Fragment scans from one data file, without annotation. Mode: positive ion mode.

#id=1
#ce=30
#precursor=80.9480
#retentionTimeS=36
- 80.9479   100
- 54.0339   8
- 53.0386   2

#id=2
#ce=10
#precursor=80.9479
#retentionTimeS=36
- 81.0447   2
- 80.9479   100
- 80.0497   1

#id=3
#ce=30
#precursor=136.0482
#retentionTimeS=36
- 136.0481   100
- 116.9971   1
- 110.0600   2
- 98.9866   1
- 94.0651   9
- 76.0757   1
- 62.9818   8
- 56.9649   5

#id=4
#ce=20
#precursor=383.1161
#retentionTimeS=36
- 203.0524   100

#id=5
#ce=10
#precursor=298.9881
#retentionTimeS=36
- 298.9879   63
- 280.9774   3
- 242.0327   3
- 241.0293   100
- 239.0137   10
- 202.9455   8
- 181.0080   4

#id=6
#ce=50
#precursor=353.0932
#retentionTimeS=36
- 233.0508   22
- 215.0403   7
- 191.0403   18
- 176.0291   4
- 175.0214   15
- 174.0137   4
- 171.0503   11
- 158.0188   39
- 118.0238   7
- 116.9923   100
- 108.0419   18
- 104.0083   19
- 87.9768   5
- 85.0283   4
- 72.0807   3
- 62.9818   68

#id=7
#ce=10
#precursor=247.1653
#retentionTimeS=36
- 247.1653   100
- 232.0124   1

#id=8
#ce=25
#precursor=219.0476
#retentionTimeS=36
- 219.0476   100
- 201.1233   2
- 191.1389   1
- 176.1158   2
- 174.1124   5
- 173.1283   2
- 161.0923   3
- 155.0192   3
- 149.0120   1
- 146.0689   13
- 133.0372   11
- 130.0862   1
- 117.0423   2
- 102.0914   8
- 84.0808   1
- 71.9819   1
- 62.9818   2
- 58.0652   2

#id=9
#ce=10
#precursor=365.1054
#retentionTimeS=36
- 365.1052   100

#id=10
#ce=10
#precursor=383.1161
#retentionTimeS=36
- 203.0521   100

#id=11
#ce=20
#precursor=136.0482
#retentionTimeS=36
- 136.0481   100
- 118.0861   1
- 118.0650   2
- 116.9971   6
- 107.0852   2
- 105.0332   2
- 98.9865   5
- 93.0695   2
- 91.0541   17
- 87.0996   9
- 86.0961   2
- 79.0539   2
- 76.0391   9
- 74.9305   2
- 62.9813   2
- 61.0393   2
- 56.9645   4
- 56.0491   2

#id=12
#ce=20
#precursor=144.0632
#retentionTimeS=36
- 144.0631   100
- 97.0759   2
- 84.9596   3
- 83.0213   1
- 82.9447   1

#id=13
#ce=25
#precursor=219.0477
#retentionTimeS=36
- 219.0475   100
- 177.0609   1
- 159.0503   1
- 143.0308   1
- 90.9759   1
- 82.9443   2
- 72.0801   1
- 62.9810   3

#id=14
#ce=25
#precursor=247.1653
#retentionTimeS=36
- 247.1652   100
- 229.1546   1
- 212.1389   1
- 211.1076   2
- 203.1388   1
- 173.1283   3
- 172.1203   1
- 168.0508   4
- 155.0190   1
- 135.1166   1
- 132.1018   1
- 130.0861   3
- 129.1020   2
- 121.1010   1
- 118.0861   2
- 102.0912   2
- 84.0808   3
- 62.9817   1

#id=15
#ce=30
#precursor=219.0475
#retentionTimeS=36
- 219.0475   100
- 201.1235   4
- 191.1389   3
- 174.1125   16
- 173.1283   7
- 161.0923   8
- 155.0191   6
- 146.0689   62
- 133.0373   32
- 130.0862   6
- 117.0422   4
- 102.0914   29
- 93.0697   3
- 88.0756   3
- 84.0809   3
- 71.9821   4
- 62.9818   7
- 58.0652   11

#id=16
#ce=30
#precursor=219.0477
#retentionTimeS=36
- 219.0475   100
- 200.1283   2
- 177.0606   3
- 160.0341   2
- 159.0500   2
- 146.0685   2
- 144.1014   2
- 143.0309   2
- 98.9746   2
- 90.9758   2
- 82.9444   13
- 81.0328   2
- 80.9470   3
- 72.0802   8
- 70.0643   2
- 62.9811   23
- 57.0690   2
- 55.0533   2

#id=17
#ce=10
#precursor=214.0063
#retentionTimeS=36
- 214.0063   100
- 96.9218   1

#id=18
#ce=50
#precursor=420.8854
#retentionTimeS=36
- 204.9223   5
- 191.0401   4
- 186.9118   12
- 134.0188   4
- 120.0031   19
- 98.9189   21
- 96.9218   15
- 90.9767   100
- 82.9450   5
- 80.9479   92

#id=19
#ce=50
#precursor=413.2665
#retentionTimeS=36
- 233.0510   6
- 233.0205   4
- 214.0063   17
- 203.0100   3
- 192.0246   4
- 191.0099   3
- 176.0295   11
- 172.9993   14
- 161.0381   6
- 160.0346   100
- 116.9925   5
- 104.9925   13
- 62.9821   10

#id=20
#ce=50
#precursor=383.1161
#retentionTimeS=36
- 214.0063   18
- 203.0525   100
- 191.0403   49
- 173.0297   10
- 160.0342   3
- 82.9449   11
- 80.9477   14
- 62.9817   10

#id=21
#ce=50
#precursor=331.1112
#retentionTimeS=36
- 211.9962   70
- 204.0840   20
- 193.0582   64
- 176.0317   18
- 173.0419   16
- 169.9855   23
- 152.9590   11
- 152.0314   17
- 151.0476   43
- 149.0684   82
- 143.0314   56
- 137.0684   30
- 125.9356   18
- 124.0368   100
- 113.0208   26
- 106.0263   39
- 81.0185   63
- 62.9817   100

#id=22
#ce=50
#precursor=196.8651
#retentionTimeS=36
- 80.9474   100
- 76.9274   3
- 70.0647   3
- 56.9642   4

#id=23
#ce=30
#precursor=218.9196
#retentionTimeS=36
- 177.0610   16
- 159.0504   16
- 90.9767   14
- 82.9450   100
- 80.9479   6
- 62.9817   4

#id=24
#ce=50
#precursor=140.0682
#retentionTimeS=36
- 140.0682   6
- 114.0889   18
- 111.0634   7
- 96.0683   4
- 95.0685   8
- 86.0181   5
- 81.0550   7
- 77.0129   12
- 74.0965   100
- 61.0397   11
- 58.0652   13
- 56.9649   51

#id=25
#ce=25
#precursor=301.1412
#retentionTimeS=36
- 301.1411   53
- 198.9746   5
- 189.0159   63
- 171.0054   25
- 164.9207   25
- 164.0295   41
- 120.0033   17
- 114.8929   14
- 112.8959   6
- 96.9219   100
- 80.9480   28

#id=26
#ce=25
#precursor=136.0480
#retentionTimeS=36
- 136.0480   100
- 108.0806   1
- 108.0443   8
- 94.0650   6
- 93.0737   7
- 91.0543   42
- 80.0494   2
- 56.0494   12

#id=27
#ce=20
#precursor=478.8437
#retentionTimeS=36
- 342.8684   9
- 302.8289   3
- 274.8813   4
- 234.8936   5
- 232.8966   5
- 226.9514   39
- 224.8649   5
- 216.9226   100
- 206.8938   7
- 158.9641   9
- 120.0033   4
- 98.9189   6
- 96.9219   6
- 90.9767   6
- 80.9479   9

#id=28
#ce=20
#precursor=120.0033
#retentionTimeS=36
- 120.0033   43
- 62.9818   100

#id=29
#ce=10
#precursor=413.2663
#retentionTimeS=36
- 413.2659   100
- 377.0618   1
- 376.0589   2
- 356.0416   1
- 355.0380   9
- 353.0929   2
- 353.0305   1
- 298.0819   1
- 297.0790   5
- 296.0716   9
- 293.9438   7
- 293.0423   1
- 293.0063   3
- 292.9503   1
- 291.9468   1
- 192.0245   1
- 176.0294   3
- 160.0346   2

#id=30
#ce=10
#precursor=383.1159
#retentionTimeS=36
- 324.7360   5
- 314.7789   3
- 266.8488   16
- 264.8519   10
- 256.8200   35
- 254.8230   9
- 206.8929   3
- 203.0516   100
- 202.8553   5
- 200.8582   3
- 198.8612   4
- 196.8641   3

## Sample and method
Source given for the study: Homo sapiens
Title: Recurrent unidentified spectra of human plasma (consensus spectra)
